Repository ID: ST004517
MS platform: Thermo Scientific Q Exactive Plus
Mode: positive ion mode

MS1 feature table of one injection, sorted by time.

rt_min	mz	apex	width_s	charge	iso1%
12.05	522.342	4.3e6	2	1	32
12.05	504.331	2.9e6	2	1	30
12.05	435.311	5.4e5	3	-	-
12.06	426.306	2.0e6	5	1	23
12.06	457.323	7.1e5	4	-	-
12.06	409.280	6.7e5	5	-	-
12.08	357.279	4.2e6	4	1	26
12.08	288.253	4.2e6	4	1	19
12.08	110.522	1.5e6	8	-	-
12.08	479.337	7.0e5	3	2	44
12.09	403.321	4.4e6	3	1	27
12.09	456.368	3.6e6	3	1	30
12.09	385.310	2.8e6	3	1	28
12.09	135.080	1.9e6	6	-	-
12.09	456.333	5.2e5	2	-	-
12.12	353.248	3.5e6	3	1	24
12.12	371.258	2.2e6	3	1	30
12.12	424.306	1.3e6	4	-	-
12.12	498.363	9.6e5	7	1	27
12.12	583.255	5.3e5	2	-	-
12.12	302.215	5.1e5	2	-	-
12.13	115.964	7.7e5	16	-	-
12.13	254.248	7.3e5	2	-	-
12.13	398.182	6.7e5	3	-	-
12.14	386.290	3.0e6	3	1	24
12.14	540.335	9.6e5	3	-	-
12.14	476.337	6.9e5	2	-	-
12.16	111.968	5.8e5	12	-	-
12.16	131.974	5.2e5	9	-	-
12.17	200.996	9.5e5	11	-	-
12.17	159.969	8.2e5	12	-	-
12.17	212.237	5.7e5	3	-	-
12.18	111.020	4.6e6	12	-	-
12.18	332.316	2.8e6	5	-	-
12.18	112.018	1.8e6	13	-	-
12.18	110.522	1.7e6	11	-	-
12.18	99.014	1.3e6	17	-	-
12.18	484.363	1.3e6	2	-	-
12.18	431.315	1.2e6	2	-	-
12.18	98.014	5.0e5	12	-	-
12.21	319.190	1.5e6	5	-	-
12.22	418.212	2.8e6	3	-	-
12.22	861.645	1.8e6	2	-	-
12.22	171.149	1.2e6	158	-	-
12.22	506.240	1.2e6	7	-	-
12.22	408.311	9.8e5	5	-	-
12.22	870.504	8.6e5	6	-	-
12.22	869.504	7.5e5	3	-	-
12.22	93.283	5.6e5	6	-	-
12.23	92.731	4.4e6	3	-	-
12.23	105.070	4.3e6	3	-	-
12.23	145.101	3.6e6	3	-	-
12.23	337.252	3.4e6	4	-	-
12.23	128.062	2.8e6	3	-	-
12.23	159.117	2.5e6	3	-	-
12.23	129.070	2.4e6	3	-	-
12.23	118.065	2.2e6	3	-	-
12.23	157.101	2.2e6	3	-	-
12.23	92.843	2.2e6	3	-	-
12.23	131.085	2.1e6	3	-	-
12.23	115.054	1.9e6	3	-	-
12.23	431.276	1.8e6	5	1	27
12.23	452.337	1.7e6	3	-	-
12.23	133.101	1.6e6	3	-	-
12.23	142.078	1.5e6	3	-	-
12.23	338.256	1.3e6	3	-	-
12.23	313.216	1.3e6	3	-	-
12.23	93.317	1.2e6	4	-	-
12.23	450.321	1.2e6	5	-	-
12.23	239.179	1.1e6	3	-	-
12.23	454.352	1.0e6	3	-	-
12.23	199.148	1.0e6	3	-	-
12.23	213.164	1.0e6	2	-	-
12.23	147.117	9.4e5	3	-	-
12.23	161.132	8.3e5	3	-	-
12.23	173.132	6.3e5	4	-	-
12.23	96.832	5.1e5	3	-	-
12.25	246.121	3.4e6	5	2	19
12.25	436.755	2.9e6	4	2	31
12.25	464.217	1.2e6	6	-	-
12.25	247.122	1.1e6	5	-	-
12.25	728.151	1.0e6	4	-	-
12.25	772.430	8.8e5	5	-	-
12.25	509.219	6.4e5	7	-	-
12.25	83.060	5.0e5	5	-	-
12.26	504.240	3.0e6	7	1	30
12.26	200.237	2.4e6	5	-	-
12.26	706.139	7.8e5	2	-	-
12.26	875.620	5.3e5	5	-	-
12.26	739.409	5.1e5	5	-	-
12.27	463.214	2.4e6	7	-	-
12.27	256.263	1.8e6	3	-	-
12.27	356.278	1.5e6	2	-	-
12.27	673.119	1.1e6	3	-	-
12.27	684.125	9.1e5	4	-	-
12.27	424.290	8.6e5	5	-	-
12.27	709.885	8.1e5	4	-	-
12.29	316.284	4.7e6	2	1	21
12.29	788.754	1.5e6	2	-	-
12.29	803.428	1.2e6	4	3	105
